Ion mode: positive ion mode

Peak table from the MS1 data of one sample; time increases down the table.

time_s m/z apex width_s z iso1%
249 167.045 1.3e5 22 - -
249 618.167 1.1e5 30 - -
249 137.035 9.6e4 24 - -
249 700.154 9.6e4 25 - -
249 608.056 8.8e4 13 - -
249 290.086 7.1e4 42 - -
250 486.126 3.3e5 28 - -
250 84.508 1.4e5 19 - -
250 460.074 1.2e5 48 - -
250 218.139 1.1e5 21 - -
250 485.129 1.0e5 22 - -
250 491.081 9.4e4 24 - -
250 718.164 7.9e4 10 - -
250 137.046 6.9e4 10 - -
250 310.113 5.3e4 19 - -
252 431.060 3.4e5 24 - -
252 569.210 1.6e5 46 - -
252 202.107 1.1e5 49 - -
252 453.103 1.1e5 24 - -
252 447.034 9.3e4 21 - -
252 115.087 8.7e4 10 - -
252 484.146 8.2e4 31 - -
252 497.143 7.9e4 33 - -
252 176.139 7.7e4 68 - -
252 506.172 7.1e4 28 - -
252 495.102 5.7e4 34 - -
253 454.100 3.2e5 30 - -
253 412.088 1.9e5 30 - -
253 281.098 1.2e5 48 - -
253 173.092 1.1e5 18 - -
253 423.092 1.0e5 42 - -
253 87.399 1.0e5 21 - -
253 586.141 1.0e5 21 - -
253 422.022 9.9e4 54 - -
253 520.188 8.9e4 28 - -
253 568.131 6.7e4 15 - -
253 86.060 6.0e4 18 - -
253 573.072 5.9e4 7 - -
253 128.034 5.8e4 6 - -
253 262.092 5.1e4 12 - -
255 228.123 8.5e4 142 - -
255 213.160 8.4e4 161 - -
255 767.540 5.8e4 13 - -
256 311.037 3.1e5 40 - -
256 574.068 1.5e5 36 - -
256 814.686 1.3e5 46 - -
256 261.108 1.2e5 39 - -
256 266.067 1.1e5 40 - -
256 773.586 1.0e5 42 - -
256 193.083 1.0e5 16 - -
256 143.034 9.7e4 72 - -
256 183.076 7.0e4 12 - -
256 160.097 6.5e4 10 - -
256 754.569 6.4e4 16 - -
258 215.139 1.3e5 39 - -
258 343.048 1.3e5 30 - -
258 632.146 9.5e4 24 - -
258 306.081 9.1e4 19 - -
258 780.587 9.0e4 7 - -
258 430.064 8.7e4 25 - -
258 158.190 8.4e4 54 - -
258 396.094 8.1e4 9 - -
258 473.264 7.5e4 15 - -
259 347.108 3.3e5 28 - -
259 347.077 2.0e5 73 - -
259 467.132 1.9e5 31 - -
259 556.131 1.7e5 30 - -
259 838.629 1.6e5 42 - -
259 770.601 1.3e5 40 - -
259 352.064 1.1e5 10 - -
259 854.567 9.3e4 37 - -
259 313.175 7.6e4 68 - -
259 233.046 7.2e4 48 - -
261 834.599 3.0e5 43 - -
261 241.154 2.9e5 46 - -
261 474.053 2.5e5 37 - -
261 510.125 2.2e5 33 - -
261 176.104 1.6e5 19 - -
261 756.552 1.5e5 22 1 46
261 704.522 1.3e5 45 - -
261 155.045 1.2e5 28 - -
261 856.582 1.2e5 49 - -
261 831.572 1.0e5 40 - -
261 800.614 9.7e4 40 - -
261 339.151 9.3e4 55 - -
261 745.593 8.1e4 54 - -
261 394.097 7.4e4 39 - -
261 187.041 7.1e4 45 - -
261 840.642 6.3e4 10 - -
262 491.024 2.9e5 34 - -
262 730.537 2.1e5 30 1 45
262 636.193 1.8e5 21 - -
262 512.142 1.5e5 57 - -
262 443.139 1.2e5 51 - -
262 596.184 1.1e5 33 - -
262 745.556 8.1e4 31 - -
262 206.048 8.0e4 55 - -
262 330.118 7.8e4 13 - -
262 93.021 6.0e4 55 - -
264 529.169 1.4e5 40 - -
264 207.113 1.3e5 27 - -
264 441.139 1.2e5 46 - -
264 627.534 6.3e4 9 - -
265 646.220 4.2e5 21 - -
265 806.568 3.7e5 22 1 41
265 628.210 3.7e5 28 - -
265 344.044 3.4e5 49 - -
265 574.157 2.8e5 21 - -
265 614.194 2.8e5 19 - -
265 617.150 2.6e5 16 - -
265 530.168 2.5e5 16 - -
265 774.598 2.3e5 42 - -
265 472.097 2.3e5 27 - -
265 450.141 2.1e5 31 - -
265 772.582 2.1e5 43 - -
265 84.508 2.0e5 16 - -
265 600.121 1.9e5 33 - -
265 618.184 1.8e5 24 - -
265 798.632 1.6e5 39 - -
265 766.572 1.6e5 28 1 53
265 539.199 1.6e5 27 - -
265 763.596 1.3e5 55 - -
265 87.399 1.3e5 16 - -
265 658.144 1.3e5 31 - -
265 176.175 1.2e5 25 - -
265 630.188 1.0e5 24 - -
265 569.173 1.0e5 36 - -
265 375.072 1.0e5 55 - -
265 645.222 9.1e4 15 - -
265 440.084 8.6e4 16 - -
265 447.091 8.4e4 16 - -
265 190.086 8.4e4 21 - -
265 522.356 8.3e4 37 - -
265 90.066 7.6e4 21 - -
265 792.589 7.5e4 13 - -
265 87.511 7.2e4 37 - -
266 627.176 4.0e5 21 - -
266 399.113 3.8e5 43 - -
266 424.089 3.5e5 49 - -
266 836.614 2.8e5 39 1 55
266 176.120 2.6e5 25 - -
266 261.071 2.3e5 39 - -
266 795.607 2.0e5 33 - -
266 261.000 1.9e5 46 - -
266 744.589 1.8e5 42 - -
266 171.103 1.7e5 19 - -
266 719.576 1.6e5 36 - -
266 835.603 1.5e5 39 - -
266 604.168 1.4e5 15 - -
266 398.150 1.4e5 27 - -
266 627.212 1.1e5 10 - -
266 278.087 1.1e5 49 - -
266 84.620 8.9e4 42 - -
266 816.642 6.8e4 33 - -
268 706.537 3.7e5 46 - -
268 556.189 2.1e5 22 - -
268 118.065 1.6e5 27 - -
268 496.340 1.3e5 49 - -
268 152.108 1.1e5 28 - -
268 149.060 1.1e5 24 - -
268 508.194 1.0e5 25 - -
268 202.035 1.0e5 70 - -
268 377.262 9.5e4 16 - -
268 133.050 9.5e4 22 - -
268 484.146 9.5e4 31 - -
268 586.159 9.4e4 34 - -
268 393.083 8.6e4 40 - -
268 114.091 8.4e4 72 - -
268 248.113 8.4e4 15 - -
268 860.612 8.2e4 18 - -
268 164.143 8.0e4 84 - -
268 781.555 6.9e4 28 - -
269 540.195 3.9e5 21 - -
269 585.203 3.5e5 30 - -
269 217.140 3.0e5 28 - -
269 140.079 2.9e5 27 - -
269 368.099 2.6e5 30 - -
269 199.116 2.2e5 25 - -
269 205.051 1.9e5 52 - -
269 463.158 1.5e5 22 - -
269 583.187 1.3e5 22 - -
269 600.216 1.3e5 21 - -
269 229.154 1.2e5 37 - -
269 187.180 1.2e5 31 - -
269 91.054 9.5e4 28 - -
269 147.055 8.2e4 109 - -
269 367.103 7.5e4 19 - -
269 81.394 7.5e4 40 - -
269 692.557 7.0e4 27 - -
269 229.199 6.6e4 16 - -
271 158.090 3.1e5 22 - -
271 558.164 2.1e5 19 - -
271 131.049 1.5e5 25 - -
271 546.163 1.3e5 22 - -
271 644.205 1.0e5 18 - -
271 716.557 9.2e4 48 - -
271 114.073 8.4e4 13 - -
271 816.222 7.5e4 12 - -
271 227.085 7.3e4 39 - -
272 575.177 1.5e5 31 - -
272 567.192 1.4e5 25 - -
272 497.032 1.3e5 39 - -
272 400.114 1.2e5 25 - -
272 327.128 7.6e4 10 - -
274 660.236 1.3e5 33 - -
274 129.100 1.1e5 24 - -
274 98.077 9.6e4 19 - -
274 500.184 9.6e4 27 - -
274 629.214 7.4e4 12 - -
275 111.081 3.8e5 25 - -
275 378.083 3.6e5 34 - -
275 127.039 2.7e5 30 - -
275 524.371 2.0e5 42 - -
275 510.212 1.6e5 25 - -
275 103.054 1.5e5 19 - -
275 663.098 1.4e5 31 - -
275 393.158 1.4e5 57 - -
275 403.065 1.4e5 63 - -
275 295.118 1.2e5 21 - -
275 176.124 9.9e4 24 - -
275 354.103 9.4e4 52 - -
275 306.099 8.3e4 46 - -
275 600.240 8.1e4 70 - -
275 430.099 7.6e4 12 - -
275 86.060 7.3e4 13 - -
277 377.087 1.2e5 27 - -
277 245.076 7.1e4 19 - -
277 202.180 6.9e4 12 - -
277 543.184 6.2e4 9 - -
278 160.043 3.4e5 48 - -
278 587.201 2.0e5 28 - -
278 231.097 1.8e5 27 - -
278 306.081 8.4e4 10 - -
278 518.188 6.6e4 24 - -
278 428.089 6.5e4 18 - -
280 477.066 9.6e4 43 - -
280 582.206 9.1e4 22 - -
280 212.164 5.8e4 6 - -
280 862.625 5.8e4 10 - -
281 88.076 3.0e5 91 - -
281 577.176 1.9e5 33 - -
281 176.071 1.4e5 51 - -
281 271.064 1.0e5 34 - -
281 138.091 8.2e4 66 - -
281 350.088 8.2e4 19 - -
281 290.094 7.1e4 12 - -
281 152.071 6.1e4 19 - -
281 300.201 6.0e4 9 - -
281 541.141 5.9e4 16 - -
281 616.152 5.0e4 10 - -
283 197.092 1.3e5 70 - -
283 448.053 9.2e4 41 - -
283 313.175 8.2e4 42 - -
283 598.201 8.1e4 15 - -
283 400.065 8.1e4 28 - -
283 685.080 7.9e4 13 - -
283 256.175 7.4e4 44 - -
283 380.099 7.4e4 36 - -
283 254.087 7.4e4 41 - -
283 255.033 7.3e4 33 - -
283 193.143 7.1e4 59 - -
283 183.076 6.9e4 33 - -
283 473.264 6.5e4 10 - -
283 95.060 6.4e4 97 - -
283 160.060 5.4e4 22 - -
284 472.111 9.2e4 21 - -
284 379.086 8.4e4 33 - -
284 499.194 5.9e4 41 - -
284 240.142 5.9e4 25 - -
286 282.118 2.7e5 67 - -
286 436.108 2.1e5 37 - -
286 242.066 1.3e5 28 - -
286 435.182 9.4e4 22 - -
286 231.124 7.5e4 97 - -
286 180.080 7.0e4 38 - -
286 146.118 6.3e4 13 - -
286 352.063 5.8e4 16 - -
286 412.113 5.4e4 18 - -
286 185.056 4.6e4 6 - -
287 396.113 6.9e4 14 - -
287 332.331 6.0e4 41 - -
287 262.092 5.1e4 9 - -
289 353.116 2.8e5 75 - -
289 449.049 2.7e5 59 - -
289 455.057 2.7e5 63 1 23
289 145.030 1.8e5 52 - -
289 581.200 7.7e4 54 - -
289 408.113 7.2e4 25 - -
289 539.140 7.2e4 19 - -
289 453.121 5.9e4 21 - -
289 178.071 5.8e4 24 - -
289 237.169 5.8e4 194 - -
289 383.217 5.5e4 12 - -
289 123.092 5.4e4 38 - -
290 430.125 3.3e5 48 - -
290 540.137 2.3e5 30 - -
290 260.076 1.7e5 39 - -
290 348.092 1.4e5 45 - -
290 189.039 1.3e5 85 - -
290 229.082 1.0e5 29 - -
290 600.157 1.0e5 66 - -
290 602.240 8.8e4 13 - -
290 500.141 8.8e4 58 - -
290 532.094 7.5e4 27 - -
290 171.029 7.4e4 27 - -
290 187.108 6.4e4 38 - -
290 568.131 5.8e4 10 - -
290 192.159 5.3e4 27 - -
290 193.134 5.2e4 21 - -
290 144.085 5.2e4 12 - -
290 371.315 5.1e4 69 - -
292 343.063 1.5e5 39 - -
292 557.149 1.4e5 21 - -
292 376.087 1.3e5 24 - -
292 200.176 1.1e5 23 - -
292 180.095 8.9e4 36 - -
292 217.071 8.5e4 43 - -
292 445.075 8.2e4 29 - -
292 247.042 7.7e4 27 - -
292 142.050 7.5e4 33 - -
292 218.102 6.1e4 16 - -
292 273.119 6.1e4 18 - -
292 212.164 6.1e4 29 - -
292 85.028 6.0e4 17 - -
292 289.102 5.5e4 21 - -
292 586.140 5.4e4 12 - -
292 118.050 5.1e4 21 - -
292 306.081 4.6e4 14 - -
293 321.081 1.1e5 42 - -
293 103.039 9.6e4 42 - -
293 529.095 7.1e4 53 - -
293 457.146 7.1e4 33 - -
293 632.183 5.7e4 11 - -
295 126.055 5.2e4 9 - -
296 202.071 3.6e5 27 - -
296 465.151 1.3e5 48 - -
296 334.222 5.5e4 17 - -
298 415.065 2.0e5 81 - -
298 429.081 1.6e5 32 - -
298 304.113 6.3e4 24 - -
298 450.052 5.6e4 26 - -
298 584.163 5.3e4 8 - -
298 506.116 4.3e4 29 - -
299 137.071 9.3e4 27 - -
299 435.080 8.4e4 61 - -
299 174.090 6.5e4 11 - -
301 252.034 8.8e4 45 - -
301 173.100 5.5e4 8 - -
301 325.128 5.2e4 12 - -
301 162.998 4.0e4 18 - -
302 155.082 3.2e5 29 - -
302 538.194 3.0e5 20 - -
302 232.081 1.4e5 113 - -
302 617.227 6.2e4 27 - -
302 466.200 6.2e4 14 - -
302 553.121 5.9e4 30 - -
302 155.107 5.0e4 17 - -
302 491.060 4.6e4 30 - -
302 590.173 4.2e4 17 - -
304 554.188 1.7e5 23 1 38
304 545.212 1.4e5 20 - -
304 527.200 1.4e5 75 - -
304 144.066 1.1e5 192 - -
304 561.205 1.0e5 18 - -
304 471.031 9.0e4 57 - -
304 512.178 8.7e4 53 - -
304 537.198 7.5e4 15 - -
304 139.050 6.6e4 90 - -
304 171.048 4.1e4 18 - -
304 114.055 3.7e4 30 - -
304 556.167 3.5e4 17 - -
305 129.066 4.0e5 23 - -
305 290.086 8.8e4 100 - -
305 391.171 7.0e4 26 - -
305 443.059 6.2e4 62 - -
307 111.055 3.4e5 24 - -
307 548.210 3.0e5 30 - -
307 616.224 2.4e5 29 - -
307 514.157 1.4e5 50 - -
307 680.299 1.1e5 27 - -
307 127.050 9.7e4 50 - -
307 248.095 8.0e4 27 - -
307 454.061 8.0e4 48 - -
307 564.170 6.3e4 36 - -
307 633.251 6.3e4 35 - -
307 449.109 5.3e4 11 - -
307 490.155 5.0e4 11 - -
307 469.147 4.6e4 11 - -
308 623.241 1.2e5 33 - -
308 132.097 1.1e5 21 - -
308 673.281 1.1e5 24 1 51
308 139.113 9.0e4 14 - -
308 208.154 7.6e4 44 - -
308 569.187 6.6e4 47 - -
308 496.146 6.5e4 59 - -
308 160.060 4.5e4 17 - -
310 754.335 1.3e5 39 - -
310 147.092 8.4e4 80 - -
310 306.081 4.1e4 17 - -
310 255.033 4.1e4 15 - -
